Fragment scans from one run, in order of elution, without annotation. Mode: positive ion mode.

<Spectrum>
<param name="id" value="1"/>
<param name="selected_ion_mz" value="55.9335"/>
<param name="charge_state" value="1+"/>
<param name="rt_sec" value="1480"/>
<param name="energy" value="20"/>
<productMz>43.3522 53.0711 55.9357</productMz>
<intensity>219 219 1000</intensity>
</Spectrum>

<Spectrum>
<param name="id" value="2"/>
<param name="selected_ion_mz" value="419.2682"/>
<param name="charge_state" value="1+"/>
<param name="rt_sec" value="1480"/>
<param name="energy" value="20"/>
<productMz>47.9141 103.9468 129.9028 203.7803 227.2465 258.7475 274.8477 378.2376 419.2697</productMz>
<intensity>108 108 108 108 108 108 458 108 1000</intensity>
</Spectrum>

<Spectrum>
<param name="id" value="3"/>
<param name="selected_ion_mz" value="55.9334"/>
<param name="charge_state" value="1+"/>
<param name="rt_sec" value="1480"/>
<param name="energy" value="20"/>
<productMz>40.8217 52.2079 55.9334</productMz>
<intensity>114 114 1000</intensity>
</Spectrum>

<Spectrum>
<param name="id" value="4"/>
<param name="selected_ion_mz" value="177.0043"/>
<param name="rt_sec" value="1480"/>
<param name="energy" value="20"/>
<productMz>41.7478 42.8024 46.8302 53.5773 55.9346 56.9310 56.9661 69.2546 74.4551 88.6583 89.9042 96.5084 99.2122 133.9503</productMz>
<intensity>143 117 117 117 260 675 1000 117 117 117 117 117 117 442</intensity>
</Spectrum>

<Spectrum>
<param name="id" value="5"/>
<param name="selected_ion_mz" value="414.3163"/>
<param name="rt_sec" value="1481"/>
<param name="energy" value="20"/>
<productMz>80.0392 148.9899 210.7813 271.1488 287.7435 331.2218 347.2619</productMz>
<intensity>188 188 188 1000 229 875 188</intensity>
</Spectrum>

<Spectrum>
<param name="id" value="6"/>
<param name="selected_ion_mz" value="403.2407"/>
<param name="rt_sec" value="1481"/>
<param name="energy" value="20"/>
<productMz>127.0665 185.0869 228.2570 289.9453 307.8010 403.2415</productMz>
<intensity>177 177 177 882 765 1000</intensity>
</Spectrum>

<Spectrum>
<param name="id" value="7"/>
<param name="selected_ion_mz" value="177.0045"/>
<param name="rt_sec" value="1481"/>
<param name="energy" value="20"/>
<productMz>56.9643 68.6803 85.9533 90.9462 112.9885 135.0126 137.0640 162.9304</productMz>
<intensity>809 192 192 1000 830 851 192 192</intensity>
</Spectrum>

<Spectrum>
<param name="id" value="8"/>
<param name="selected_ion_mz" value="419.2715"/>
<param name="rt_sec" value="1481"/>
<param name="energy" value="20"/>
<productMz>83.0322 113.8945 129.8884 270.9089 288.0089 298.8417 301.3472 303.8930 358.9811 375.8449 419.2754</productMz>
<intensity>80 80 80 354 80 257 80 195 195 80 1000</intensity>
</Spectrum>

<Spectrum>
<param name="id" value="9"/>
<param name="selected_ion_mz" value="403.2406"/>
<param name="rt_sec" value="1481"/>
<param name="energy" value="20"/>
<productMz>98.9822 150.9880 182.9888 187.8039 205.1242 211.7728 214.8322 218.9644 263.8695 318.2090 330.9479 341.9106 403.2384</productMz>
<intensity>200 200 200 200 200 200 1000 200 200 200 200 911 778</intensity>
</Spectrum>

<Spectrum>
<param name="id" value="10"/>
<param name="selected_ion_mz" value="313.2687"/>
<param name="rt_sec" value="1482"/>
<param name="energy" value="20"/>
<productMz>44.0575 53.0377 54.9038 74.0031 78.9168 150.0970 157.8626 178.0811 182.1818 194.8908 222.1951 231.7586 234.9497 292.2360</productMz>
<intensity>1000 778 167 778 167 185 167 167 167 889 167 167 500 167</intensity>
</Spectrum>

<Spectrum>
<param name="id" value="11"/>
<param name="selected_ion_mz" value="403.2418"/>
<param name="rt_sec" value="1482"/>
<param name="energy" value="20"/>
<productMz>43.0175 126.9957 173.1283 279.7968 325.3988</productMz>
<intensity>872 192 192 192 1000</intensity>
</Spectrum>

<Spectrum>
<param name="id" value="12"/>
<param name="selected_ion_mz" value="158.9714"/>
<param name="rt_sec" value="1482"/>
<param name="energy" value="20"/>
<productMz>46.8646 56.9430 118.5950 129.0228 155.5292</productMz>
<intensity>106 1000 96 521 96</intensity>
</Spectrum>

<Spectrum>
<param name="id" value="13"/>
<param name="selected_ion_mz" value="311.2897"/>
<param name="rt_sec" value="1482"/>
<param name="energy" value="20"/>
<productMz>45.0335 83.0192 88.8745 107.0983 131.9154 136.9794 162.1449 238.2179 260.8349 300.2023 311.2874</productMz>
<intensity>783 855 130 130 493 130 130 130 130 130 1000</intensity>
</Spectrum>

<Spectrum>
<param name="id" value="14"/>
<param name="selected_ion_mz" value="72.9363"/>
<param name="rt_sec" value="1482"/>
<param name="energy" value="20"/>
<productMz>42.9702 48.9532 62.0815 72.9349</productMz>
<intensity>231 231 231 1000</intensity>
</Spectrum>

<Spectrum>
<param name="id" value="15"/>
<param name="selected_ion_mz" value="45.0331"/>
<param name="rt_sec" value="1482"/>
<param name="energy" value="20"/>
<productMz>40.1776</productMz>
<intensity>1000</intensity>
</Spectrum>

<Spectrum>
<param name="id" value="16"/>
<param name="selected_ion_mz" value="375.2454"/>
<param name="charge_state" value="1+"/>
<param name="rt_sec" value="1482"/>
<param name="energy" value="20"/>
<productMz>62.0589 142.0885 203.0405 234.1214 274.1964 326.3664 351.0446 367.2230 375.2454</productMz>
<intensity>166 32 32 32 32 155 32 32 1000</intensity>
</Spectrum>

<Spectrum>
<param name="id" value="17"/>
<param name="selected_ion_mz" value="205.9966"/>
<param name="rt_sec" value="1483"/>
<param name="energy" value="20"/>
<productMz>43.0527 49.1029 80.7254 118.9239 129.5716 146.2344 152.4127 171.1631</productMz>
<intensity>1000 167 167 167 167 167 167 167</intensity>
</Spectrum>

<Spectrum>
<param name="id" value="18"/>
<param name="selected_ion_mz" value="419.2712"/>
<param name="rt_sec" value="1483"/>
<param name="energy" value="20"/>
<productMz>83.0195 227.9882 253.8257 301.1366 321.3429 339.9022 352.4359 352.9731 360.2122 369.3706 417.5081 419.2730</productMz>
<intensity>275 225 218 366 63 345 63 63 169 63 63 1000</intensity>
</Spectrum>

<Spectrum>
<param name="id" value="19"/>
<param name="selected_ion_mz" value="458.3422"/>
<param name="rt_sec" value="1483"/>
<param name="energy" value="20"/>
<productMz>45.0367 62.9814 93.0686 149.0990 204.9847 247.7627 306.9003 348.0443 371.0823 381.8842 402.7650 428.7655</productMz>
<intensity>889 568 963 1000 444 111 111 111 111 519 111 111</intensity>
</Spectrum>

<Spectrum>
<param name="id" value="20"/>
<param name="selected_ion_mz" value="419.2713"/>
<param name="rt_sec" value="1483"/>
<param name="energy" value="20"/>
<productMz>41.0378 46.8991 158.0681 180.1003 201.8553 240.7523 261.1168 275.0142 298.1688 298.6738 343.8348 359.2223 419.2689</productMz>
<intensity>750 161 161 161 161 161 161 161 161 161 893 500 1000</intensity>
</Spectrum>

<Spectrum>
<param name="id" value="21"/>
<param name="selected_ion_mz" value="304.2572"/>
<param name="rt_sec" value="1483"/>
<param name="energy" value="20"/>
<productMz>50.9796 64.0976 90.9579 107.9343 132.9022 181.1607 181.8552 185.8815 193.9534 199.9175 216.8299 239.8654 239.9482</productMz>
<intensity>129 129 129 143 1000 129 129 443 400 343 129 129 129</intensity>
</Spectrum>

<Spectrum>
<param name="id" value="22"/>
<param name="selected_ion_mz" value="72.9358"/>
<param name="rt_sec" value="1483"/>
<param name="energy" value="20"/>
<productMz>43.3522 47.4063 49.0589 49.5124 55.9341 55.9572</productMz>
<intensity>134 134 134 134 1000 955</intensity>
</Spectrum>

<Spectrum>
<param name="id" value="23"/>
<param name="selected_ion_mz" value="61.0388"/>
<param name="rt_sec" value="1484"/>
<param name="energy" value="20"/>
<productMz>46.5574 47.1059 47.7641</productMz>
<intensity>1000 1000 1000</intensity>
</Spectrum>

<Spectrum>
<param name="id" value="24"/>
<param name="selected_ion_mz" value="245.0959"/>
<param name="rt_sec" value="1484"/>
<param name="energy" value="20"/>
<productMz>43.0609 58.0635 61.0505 77.9147 84.0176 225.9495 226.2262</productMz>
<intensity>727 1000 136 136 136 439 515</intensity>
</Spectrum>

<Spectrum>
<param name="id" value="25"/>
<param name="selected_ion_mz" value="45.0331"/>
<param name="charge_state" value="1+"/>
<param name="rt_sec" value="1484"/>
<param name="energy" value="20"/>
<productMz>45.0332</productMz>
<intensity>1000</intensity>
</Spectrum>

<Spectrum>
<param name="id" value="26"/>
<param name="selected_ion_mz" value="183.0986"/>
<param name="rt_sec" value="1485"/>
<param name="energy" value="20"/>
<productMz>61.0812 66.9820 136.9867 175.9886</productMz>
<intensity>692 692 692 1000</intensity>
</Spectrum>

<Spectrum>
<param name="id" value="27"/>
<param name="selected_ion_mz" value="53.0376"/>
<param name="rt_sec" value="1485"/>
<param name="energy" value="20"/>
<productMz>40.3911 47.6946 48.2869</productMz>
<intensity>1000 1000 1000</intensity>
</Spectrum>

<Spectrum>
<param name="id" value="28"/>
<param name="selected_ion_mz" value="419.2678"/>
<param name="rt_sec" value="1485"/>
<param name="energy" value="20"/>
<productMz>110.9449 145.1739 238.0626 250.8598 284.2628 307.7379 312.8793 323.2531 339.9058 353.3748 361.0089 361.0687 371.7669 383.8515</productMz>
<intensity>205 205 205 205 614 205 205 205 1000 205 205 523 205 546</intensity>
</Spectrum>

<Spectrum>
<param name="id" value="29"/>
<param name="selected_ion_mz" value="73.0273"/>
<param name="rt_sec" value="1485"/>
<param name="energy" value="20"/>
<productMz>55.9348 62.0939</productMz>
<intensity>1000 322</intensity>
</Spectrum>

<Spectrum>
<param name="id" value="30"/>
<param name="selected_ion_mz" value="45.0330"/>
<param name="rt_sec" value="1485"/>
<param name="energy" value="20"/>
<productMz>41.9725</productMz>
<intensity>1000</intensity>
</Spectrum>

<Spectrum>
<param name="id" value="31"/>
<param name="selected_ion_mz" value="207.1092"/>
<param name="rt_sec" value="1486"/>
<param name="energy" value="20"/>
<productMz>40.4410 96.7278 99.8975 101.5000 107.3750 131.6696 166.8336</productMz>
<intensity>1000 1000 1000 1000 1000 1000 1000</intensity>
</Spectrum>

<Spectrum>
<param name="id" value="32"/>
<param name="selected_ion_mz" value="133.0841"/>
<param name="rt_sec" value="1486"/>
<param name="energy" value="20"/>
<productMz>43.0166 46.3774 61.6464 64.6057 117.4987</productMz>
<intensity>1000 281 281 281 281</intensity>
</Spectrum>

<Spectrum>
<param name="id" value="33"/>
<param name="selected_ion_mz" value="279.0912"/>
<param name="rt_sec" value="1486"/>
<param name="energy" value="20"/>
<productMz>55.9332 56.9424 56.9497 90.9456 117.9318 128.9822 131.9800 135.9461 142.9776 158.9690 176.9841 177.9834 179.0013 279.0916</productMz>
<intensity>653 685 331 315 409 252 276 1000 283 307 299 614 354 480</intensity>
</Spectrum>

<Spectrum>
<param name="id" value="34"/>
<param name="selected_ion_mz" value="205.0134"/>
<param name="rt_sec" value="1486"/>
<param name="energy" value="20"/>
<productMz>163.1108 163.9592 176.1859 201.8240</productMz>
<intensity>1000 409 409 409</intensity>
</Spectrum>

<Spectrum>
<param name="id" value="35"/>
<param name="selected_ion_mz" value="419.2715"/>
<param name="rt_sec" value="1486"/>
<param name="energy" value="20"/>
<productMz>112.9502 152.9698 221.1140 235.8175 257.7848 258.3229 270.1126 284.2598 353.9487 360.8713 378.1520 419.2772</productMz>
<intensity>420 551 130 130 362 130 130 464 464 638 130 1000</intensity>
</Spectrum>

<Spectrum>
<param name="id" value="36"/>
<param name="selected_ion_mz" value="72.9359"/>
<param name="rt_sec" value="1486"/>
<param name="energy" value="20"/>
<productMz>55.9335 66.3122 70.8119 72.9347</productMz>
<intensity>1000 108 108 663</intensity>
</Spectrum>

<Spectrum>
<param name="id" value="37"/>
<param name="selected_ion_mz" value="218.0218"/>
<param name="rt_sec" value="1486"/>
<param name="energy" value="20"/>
<productMz>44.4184 55.9332 56.1028 56.9414 91.2760 102.7707 106.3838 116.8811 208.9121 209.7193</productMz>
<intensity>123 1000 123 808 123 123 123 123 808 123</intensity>
</Spectrum>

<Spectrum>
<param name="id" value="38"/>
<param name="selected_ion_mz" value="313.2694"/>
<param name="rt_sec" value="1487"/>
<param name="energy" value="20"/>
<productMz>63.5289 64.4845 73.1347 83.3074 89.2275 102.8345 146.7424 159.4801 221.7876 246.1252</productMz>
<intensity>1000 1000 1000 1000 1000 1000 1000 1000 1000 1000</intensity>
</Spectrum>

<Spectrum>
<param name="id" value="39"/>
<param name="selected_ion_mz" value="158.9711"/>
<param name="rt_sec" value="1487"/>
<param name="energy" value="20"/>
<productMz>47.0801 55.9344 56.9409 60.5872 70.9574 86.6717 92.3422 99.6338 102.6815 105.3762 112.5232 135.7717</productMz>
<intensity>153 746 559 153 1000 153 153 153 153 153 153 153</intensity>
</Spectrum>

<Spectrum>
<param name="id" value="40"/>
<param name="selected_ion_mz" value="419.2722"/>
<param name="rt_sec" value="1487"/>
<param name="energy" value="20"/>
<productMz>138.1259 222.1951 249.8297 327.9095 336.2731 354.1198 393.8067 403.1688 419.2744</productMz>
<intensity>161 161 1000 911 161 161 161 161 857</intensity>
</Spectrum>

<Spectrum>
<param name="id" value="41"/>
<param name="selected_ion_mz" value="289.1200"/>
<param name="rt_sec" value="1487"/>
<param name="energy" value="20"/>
<productMz>41.9104 145.1004 160.8666 206.1519</productMz>
<intensity>196 1000 196 196</intensity>
</Spectrum>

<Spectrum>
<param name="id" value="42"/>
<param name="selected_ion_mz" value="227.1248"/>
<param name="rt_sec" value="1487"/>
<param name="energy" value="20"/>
<productMz>46.0163 55.0574 124.9775 177.1845</productMz>
<intensity>143 1000 143 143</intensity>
</Spectrum>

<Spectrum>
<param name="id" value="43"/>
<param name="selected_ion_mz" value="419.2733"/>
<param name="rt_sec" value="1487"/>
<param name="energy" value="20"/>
<productMz>62.0939 91.9680 141.0637 220.8753 261.8362 262.8900 288.9485 333.1670 341.8704 360.6983 362.0369 375.8083</productMz>
<intensity>219 219 219 1000 732 219 219 853 219 219 219 219</intensity>
</Spectrum>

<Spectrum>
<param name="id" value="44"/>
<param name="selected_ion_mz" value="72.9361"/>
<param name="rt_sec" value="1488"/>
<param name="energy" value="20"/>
<productMz>42.6678 49.0941 55.9366 57.9089 71.3725</productMz>
<intensity>265 265 1000 265 265</intensity>
</Spectrum>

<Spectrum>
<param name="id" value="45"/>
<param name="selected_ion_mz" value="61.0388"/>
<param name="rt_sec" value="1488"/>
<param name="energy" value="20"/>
<productMz>47.4171</productMz>
<intensity>1000</intensity>
</Spectrum>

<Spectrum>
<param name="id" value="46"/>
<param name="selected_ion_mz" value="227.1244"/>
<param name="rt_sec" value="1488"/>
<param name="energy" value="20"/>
<productMz>44.0108 45.0336 123.1149 126.0481</productMz>
<intensity>161 1000 750 161</intensity>
</Spectrum>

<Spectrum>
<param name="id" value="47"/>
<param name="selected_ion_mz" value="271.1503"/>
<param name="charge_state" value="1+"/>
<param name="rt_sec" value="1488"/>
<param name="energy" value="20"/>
<productMz>55.9336 71.9699 117.8704 120.9529 121.0627 125.9775 132.9035 191.7923 252.2358 254.2486</productMz>
<intensity>625 188 188 771 958 188 396 229 188 1000</intensity>
</Spectrum>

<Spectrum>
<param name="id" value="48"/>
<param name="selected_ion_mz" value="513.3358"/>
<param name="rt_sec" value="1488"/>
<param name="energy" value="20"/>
<productMz>45.0324 69.9956 73.0257 110.0956 177.1280 204.9689 340.2246 359.1989 360.2064 396.2092 396.7628 404.1477 434.7611 496.9846</productMz>
<intensity>1000 200 578 200 689 778 200 689 911 689 200 200 600 200</intensity>
</Spectrum>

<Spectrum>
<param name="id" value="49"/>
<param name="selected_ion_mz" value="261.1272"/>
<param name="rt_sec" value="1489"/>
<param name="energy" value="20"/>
<productMz>55.9805 61.0386 67.9632 119.0832 131.9732 159.0498 160.9858 209.2688 254.1566 261.1255</productMz>
<intensity>603 619 143 492 698 778 937 143 143 1000</intensity>
</Spectrum>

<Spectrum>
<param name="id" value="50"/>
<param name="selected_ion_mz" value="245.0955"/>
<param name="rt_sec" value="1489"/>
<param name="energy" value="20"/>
<productMz>40.0254 44.6869 58.0645 71.0847 84.4012 96.7928 128.4736 150.8991 153.8423 162.8954 175.1360 231.9431 240.0212 242.7170</productMz>
<intensity>746 134 761 791 134 134 134 134 134 269 134 1000 134 134</intensity>
</Spectrum>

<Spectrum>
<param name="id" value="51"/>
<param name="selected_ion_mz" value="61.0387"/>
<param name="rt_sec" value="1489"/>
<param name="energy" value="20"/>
<productMz>43.0320 44.9776 48.9686</productMz>
<intensity>409 1000 409</intensity>
</Spectrum>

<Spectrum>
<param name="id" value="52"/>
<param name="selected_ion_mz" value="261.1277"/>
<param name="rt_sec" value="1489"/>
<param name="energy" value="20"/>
<productMz>55.9317 87.1054 121.0739 136.0058 183.0675 239.2719 261.1254</productMz>
<intensity>224 118 776 368 118 118 1000</intensity>
</Spectrum>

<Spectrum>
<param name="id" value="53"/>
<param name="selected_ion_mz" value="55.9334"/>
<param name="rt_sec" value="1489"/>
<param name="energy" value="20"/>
<productMz>53.9022 55.9335</productMz>
<intensity>69 1000</intensity>
</Spectrum>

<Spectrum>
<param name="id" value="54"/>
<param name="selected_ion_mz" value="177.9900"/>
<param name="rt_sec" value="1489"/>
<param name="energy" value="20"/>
<productMz>40.1377 55.9343 62.4909 74.5039 81.4160 142.7600 145.1928</productMz>
<intensity>138 1000 138 138 138 138 138</intensity>
</Spectrum>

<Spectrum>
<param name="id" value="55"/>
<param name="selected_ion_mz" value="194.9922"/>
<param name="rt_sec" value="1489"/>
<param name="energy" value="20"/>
<productMz>45.0332 78.1424 116.9971 150.4477 178.8832</productMz>
<intensity>1000 184 510 184 184</intensity>
</Spectrum>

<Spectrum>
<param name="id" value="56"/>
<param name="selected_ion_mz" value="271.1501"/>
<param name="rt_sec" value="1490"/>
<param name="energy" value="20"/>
<productMz>55.9339 155.0474 160.9120 185.9475 254.2448</productMz>
<intensity>326 184 551 184 1000</intensity>
</Spectrum>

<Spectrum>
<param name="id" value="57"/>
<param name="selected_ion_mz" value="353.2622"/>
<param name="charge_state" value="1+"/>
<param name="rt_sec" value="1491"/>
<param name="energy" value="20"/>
<productMz>45.0324 105.9339 112.8836 165.9901 173.9604 241.1768 310.0749</productMz>
<intensity>764 873 164 164 1000 164 164</intensity>
</Spectrum>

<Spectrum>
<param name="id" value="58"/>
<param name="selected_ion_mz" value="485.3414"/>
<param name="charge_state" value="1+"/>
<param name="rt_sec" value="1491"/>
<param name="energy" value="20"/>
<productMz>45.0330 56.0152 59.9065 80.0265 93.0201 103.9981 149.0953 177.9427 205.1034 236.9248 291.2249 291.2753 359.2061 389.9085</productMz>
<intensity>1000 129 61 61 61 61 354 61 136 177 646 259 551 231</intensity>
</Spectrum>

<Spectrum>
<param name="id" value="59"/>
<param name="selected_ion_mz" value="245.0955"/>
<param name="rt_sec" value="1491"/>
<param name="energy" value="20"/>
<productMz>41.0431 124.9072 130.0228 166.1157 179.2028</productMz>
<intensity>1000 214 214 214 214</intensity>
</Spectrum>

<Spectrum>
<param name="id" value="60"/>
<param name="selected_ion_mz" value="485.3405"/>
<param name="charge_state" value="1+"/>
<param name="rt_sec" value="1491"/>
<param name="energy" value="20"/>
<productMz>45.0327 71.8926 105.0347 121.0677 126.9670 177.1112 292.2365 311.0412 319.7983 329.9027 351.7906 359.2008 371.2160 485.3394</productMz>
<intensity>1000 48 166 187 187 203 225 118 139 273 230 193 267 144</intensity>
</Spectrum>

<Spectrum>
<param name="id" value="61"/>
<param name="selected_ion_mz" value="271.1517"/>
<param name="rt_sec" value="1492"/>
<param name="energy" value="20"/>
<productMz>123.1463 152.9337 167.1098 178.9042 181.9061 186.9606 212.2310 252.1008</productMz>
<intensity>204 857 184 184 184 1000 633 694</intensity>
</Spectrum>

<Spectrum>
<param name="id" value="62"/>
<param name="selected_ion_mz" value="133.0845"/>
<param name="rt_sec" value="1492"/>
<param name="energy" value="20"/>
<productMz>68.5137 76.7289 82.8676 89.5811 110.6967 113.4487 113.6497 117.3386 125.2781</productMz>
<intensity>1000 1000 1000 1000 1000 1000 1000 1000 1000</intensity>
</Spectrum>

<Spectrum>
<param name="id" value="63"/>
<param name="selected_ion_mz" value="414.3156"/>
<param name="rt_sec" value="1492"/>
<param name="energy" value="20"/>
<productMz>96.0150 121.0653 140.9125 227.1259 243.2903 288.3504 300.9053 354.7293 368.3624</productMz>
<intensity>209 1000 209 512 209 209 209 209 209</intensity>
</Spectrum>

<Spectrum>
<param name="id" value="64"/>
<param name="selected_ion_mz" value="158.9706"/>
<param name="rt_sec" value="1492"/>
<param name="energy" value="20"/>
<productMz>52.3147 54.9457 56.9405 56.9487 57.9341 75.5987 80.3136 81.5579 92.5477 106.5914 109.0426 118.9239 145.3899 156.5187</productMz>
<intensity>177 667 882 1000 627 177 177 177 177 177 177 177 177 177</intensity>
</Spectrum>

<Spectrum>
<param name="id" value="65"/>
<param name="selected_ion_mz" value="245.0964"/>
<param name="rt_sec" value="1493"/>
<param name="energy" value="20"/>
<productMz>47.2528 51.6371 57.0687 60.1598 66.8303 70.2984 74.9197 104.2033 116.7808 154.2148 204.9829 211.3704 216.7883 223.4949</productMz>
<intensity>141 141 1000 141 141 141 156 141 141 141 453 141 141 141</intensity>
</Spectrum>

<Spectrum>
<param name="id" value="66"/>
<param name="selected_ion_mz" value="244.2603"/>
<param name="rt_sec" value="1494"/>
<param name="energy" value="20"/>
<productMz>42.9578 43.0529 45.9886 61.0383 92.9625 117.1565 125.1568 150.1394 155.9710 207.9658 228.9002 244.2576</productMz>
<intensity>164 1000 164 982 164 164 164 164 982 164 491 800</intensity>
</Spectrum>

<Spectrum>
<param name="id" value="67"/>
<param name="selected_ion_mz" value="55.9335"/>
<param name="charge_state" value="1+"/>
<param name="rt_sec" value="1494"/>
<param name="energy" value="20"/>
<productMz>41.6230 45.9588 55.9330</productMz>
<intensity>55 55 1000</intensity>
</Spectrum>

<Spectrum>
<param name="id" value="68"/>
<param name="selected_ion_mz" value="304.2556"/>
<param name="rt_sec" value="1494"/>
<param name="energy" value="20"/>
<productMz>63.9731 75.0748 114.8762 119.9855 168.8803 188.9218 207.0013 208.9960 215.1272 229.2030 287.9235</productMz>
<intensity>214 214 214 214 881 929 214 1000 881 214 214</intensity>
</Spectrum>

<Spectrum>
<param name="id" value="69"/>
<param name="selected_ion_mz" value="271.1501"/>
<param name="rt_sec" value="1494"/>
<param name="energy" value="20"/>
<productMz>45.0366 48.9510 51.0009 75.0884 88.9928 107.0983 112.9668 121.0395 150.1856 166.8703 180.9598 180.9787 254.2423</productMz>
<intensity>980 177 177 177 706 177 784 706 177 1000 471 804 980</intensity>
</Spectrum>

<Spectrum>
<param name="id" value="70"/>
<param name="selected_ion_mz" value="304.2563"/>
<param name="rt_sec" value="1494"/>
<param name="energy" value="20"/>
<productMz>83.0210 108.9967 124.0095 146.0197 188.0107 198.9959 227.0523 232.0625 253.2753 270.7407</productMz>
<intensity>836 164 164 709 164 1000 164 164 164 164</intensity>
</Spectrum>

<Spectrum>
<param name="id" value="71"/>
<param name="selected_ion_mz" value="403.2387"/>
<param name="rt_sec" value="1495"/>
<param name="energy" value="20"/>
<productMz>42.0703 122.0287 184.0254 238.9948 243.8791 245.7875 300.7200 378.7085 380.0493 403.2408</productMz>
<intensity>120 240 520 120 333 120 120 120 120 1000</intensity>
</Spectrum>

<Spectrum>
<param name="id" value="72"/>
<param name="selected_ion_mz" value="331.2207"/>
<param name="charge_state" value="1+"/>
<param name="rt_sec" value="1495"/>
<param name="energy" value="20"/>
<productMz>43.0163 45.9055 68.0326 130.9762 133.9099 173.9792 174.0311 191.9924 209.9811 226.1107 228.9793 315.0767</productMz>
<intensity>1000 153 203 339 813 915 525 610 695 153 763 153</intensity>
</Spectrum>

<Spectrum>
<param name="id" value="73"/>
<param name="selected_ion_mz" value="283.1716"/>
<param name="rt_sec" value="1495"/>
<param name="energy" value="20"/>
<productMz>44.0495 45.0331 57.0697 57.1555 57.8109 61.0382 66.7892 68.3785 72.0126 72.8151 73.0256 82.7603 98.9353 248.2429</productMz>
<intensity>74 1000 421 33 33 136 33 33 33 33 258 33 33 173</intensity>
</Spectrum>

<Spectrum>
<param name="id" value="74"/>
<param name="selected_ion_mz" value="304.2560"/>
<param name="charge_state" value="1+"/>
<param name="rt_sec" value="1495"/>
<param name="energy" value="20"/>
<productMz>50.0480 198.9430 244.1491 245.1254</productMz>
<intensity>219 1000 219 756</intensity>
</Spectrum>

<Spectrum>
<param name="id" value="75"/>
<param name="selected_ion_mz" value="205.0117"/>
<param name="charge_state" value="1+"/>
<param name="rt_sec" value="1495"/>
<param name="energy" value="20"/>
<productMz>48.0491 84.9622 93.5926 114.9233 137.2076 198.4399</productMz>
<intensity>209 1000 349 209 209 209</intensity>
</Spectrum>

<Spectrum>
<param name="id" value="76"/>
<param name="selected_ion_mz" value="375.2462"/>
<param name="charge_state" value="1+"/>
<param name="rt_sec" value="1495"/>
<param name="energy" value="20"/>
<productMz>57.9089 78.9922 110.8687 125.9458 200.2018 207.2026 207.8799 209.8513 212.2671 274.2333 313.6777 334.9048 375.2448</productMz>
<intensity>31 31 31 31 31 31 164 31 31 110 31 158 1000</intensity>
</Spectrum>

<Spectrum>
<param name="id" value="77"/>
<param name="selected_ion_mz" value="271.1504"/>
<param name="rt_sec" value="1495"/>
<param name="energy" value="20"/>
<productMz>51.9176 56.0216 56.0428 102.9463 108.1320 121.0621 124.8651 134.0774 168.9431 198.9317 211.0049 221.2636 223.8898 254.2468</productMz>
<intensity>99 297 110 450 110 791 99 99 319 571 99 99 99 1000</intensity>
</Spectrum>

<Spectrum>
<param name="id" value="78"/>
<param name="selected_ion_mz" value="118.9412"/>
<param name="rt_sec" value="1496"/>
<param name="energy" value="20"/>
<productMz>40.3092 52.8069 52.9304 68.9241 90.3743 91.6789</productMz>
<intensity>1000 1000 1000 1000 1000 1000</intensity>
</Spectrum>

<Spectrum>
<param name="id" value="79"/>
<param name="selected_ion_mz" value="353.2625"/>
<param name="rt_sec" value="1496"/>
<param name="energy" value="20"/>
<productMz>46.0674 64.9017 71.0848 91.0419 133.0834 165.0897 211.0734 270.8389 306.8948 335.2997 353.2592</productMz>
<intensity>1000 155 828 155 655 655 155 155 155 155 448</intensity>
</Spectrum>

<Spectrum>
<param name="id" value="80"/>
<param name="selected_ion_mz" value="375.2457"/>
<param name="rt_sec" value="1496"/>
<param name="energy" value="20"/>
<productMz>45.0327 98.9841 105.0135 174.9405 193.8482 216.8531 269.7846 291.0152 312.2879 375.2462</productMz>
<intensity>223 112 23 23 23 23 23 102 86 1000</intensity>
</Spectrum>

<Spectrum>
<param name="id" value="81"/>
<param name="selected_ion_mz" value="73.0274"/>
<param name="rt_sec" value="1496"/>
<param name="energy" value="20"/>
<productMz>43.0567 46.2020 46.6239 52.5833 55.9404 66.1511</productMz>
<intensity>192 192 192 192 1000 192</intensity>
</Spectrum>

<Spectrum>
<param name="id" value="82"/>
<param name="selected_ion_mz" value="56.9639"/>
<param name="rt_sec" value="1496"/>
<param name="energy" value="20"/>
<productMz>43.0959 56.9644</productMz>
<intensity>153 1000</intensity>
</Spectrum>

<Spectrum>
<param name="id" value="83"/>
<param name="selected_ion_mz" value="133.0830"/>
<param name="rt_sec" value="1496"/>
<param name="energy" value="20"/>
<productMz>54.0870 70.7154 93.6974 109.9112 127.2367 127.2473</productMz>
<intensity>237 237 237 1000 237 237</intensity>
</Spectrum>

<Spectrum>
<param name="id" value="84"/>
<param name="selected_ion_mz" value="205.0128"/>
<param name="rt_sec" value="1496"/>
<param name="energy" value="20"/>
<productMz>42.4299 50.5876 61.1070 84.9870 85.3540 145.0681 167.4838 180.7547</productMz>
<intensity>265 265 265 588 265 1000 265 265</intensity>
</Spectrum>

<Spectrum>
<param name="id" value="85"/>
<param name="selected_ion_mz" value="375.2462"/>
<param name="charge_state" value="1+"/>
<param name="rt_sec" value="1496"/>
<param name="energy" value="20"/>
<productMz>79.9338 136.1088 144.8105 169.1191 188.8219 189.0137 193.9139 211.9718 216.8550 225.9973 271.8727 316.8112 359.7968 375.2468</productMz>
<intensity>17 18 17 17 17 83 17 68 68 72 77 33 48 1000</intensity>
</Spectrum>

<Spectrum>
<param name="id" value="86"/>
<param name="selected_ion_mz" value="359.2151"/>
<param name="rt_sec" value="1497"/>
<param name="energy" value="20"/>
<productMz>71.0661 94.9261 132.9010 152.0559 194.7772 237.7572 276.9537 308.7841 341.9401</productMz>
<intensity>170 170 792 170 189 170 1000 415 170</intensity>
</Spectrum>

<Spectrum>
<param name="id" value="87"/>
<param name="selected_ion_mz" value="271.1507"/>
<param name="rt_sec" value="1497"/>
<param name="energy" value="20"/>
<productMz>56.0498 75.0830 81.0491 94.8695 130.0712 170.1426 183.8957 212.2625</productMz>
<intensity>1000 1000 1000 1000 1000 1000 1000 1000</intensity>
</Spectrum>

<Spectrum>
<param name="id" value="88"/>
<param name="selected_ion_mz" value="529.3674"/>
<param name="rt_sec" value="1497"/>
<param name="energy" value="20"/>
<productMz>55.0530 141.9349 152.8205 198.8986 359.1984 403.2304 406.8696 468.7566 501.4022 519.2181</productMz>
<intensity>1000 150 150 833 1000 317 150 150 150 150</intensity>
</Spectrum>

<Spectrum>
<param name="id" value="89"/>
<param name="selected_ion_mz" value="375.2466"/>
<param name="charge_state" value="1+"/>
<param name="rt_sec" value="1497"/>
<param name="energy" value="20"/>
<productMz>105.1295 168.0355 193.9779 223.0017 262.8339 299.1570 355.8966 375.2462</productMz>
<intensity>19 19 81 19 19 86 19 1000</intensity>
</Spectrum>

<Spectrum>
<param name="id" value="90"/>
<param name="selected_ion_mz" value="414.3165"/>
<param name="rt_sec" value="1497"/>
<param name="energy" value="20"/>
<productMz>43.0299 43.0537 121.0618 139.0585 153.9280 172.8599 192.0318 194.0770 195.1854 209.9059 227.1272 237.2534 249.8296 344.1559</productMz>
<intensity>141 562 625 141 141 312 141 203 141 141 1000 141 438 438</intensity>
</Spectrum>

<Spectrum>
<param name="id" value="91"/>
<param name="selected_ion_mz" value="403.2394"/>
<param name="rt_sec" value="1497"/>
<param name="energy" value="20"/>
<productMz>40.9363 54.8968 95.0518 113.0724 165.9982 232.1823 274.0090 322.7757 344.8640 403.2405</productMz>
<intensity>80 80 80 80 89 80 80 80 230 1000</intensity>
</Spectrum>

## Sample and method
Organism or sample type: Homo sapiens
MS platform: Bruker TIMS tof MS
Preparation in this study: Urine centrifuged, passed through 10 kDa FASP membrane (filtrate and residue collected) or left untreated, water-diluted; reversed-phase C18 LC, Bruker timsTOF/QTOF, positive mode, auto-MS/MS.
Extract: FASP filtrate
Material: urine
This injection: factor: Metabolite peak Area; sample source: Urine; chromatography: Reversed phase; Bruker Intensity Solo 1.8 C18-2 (2.1 × 100 mm 1.8 μm 90 Å)
Dataset: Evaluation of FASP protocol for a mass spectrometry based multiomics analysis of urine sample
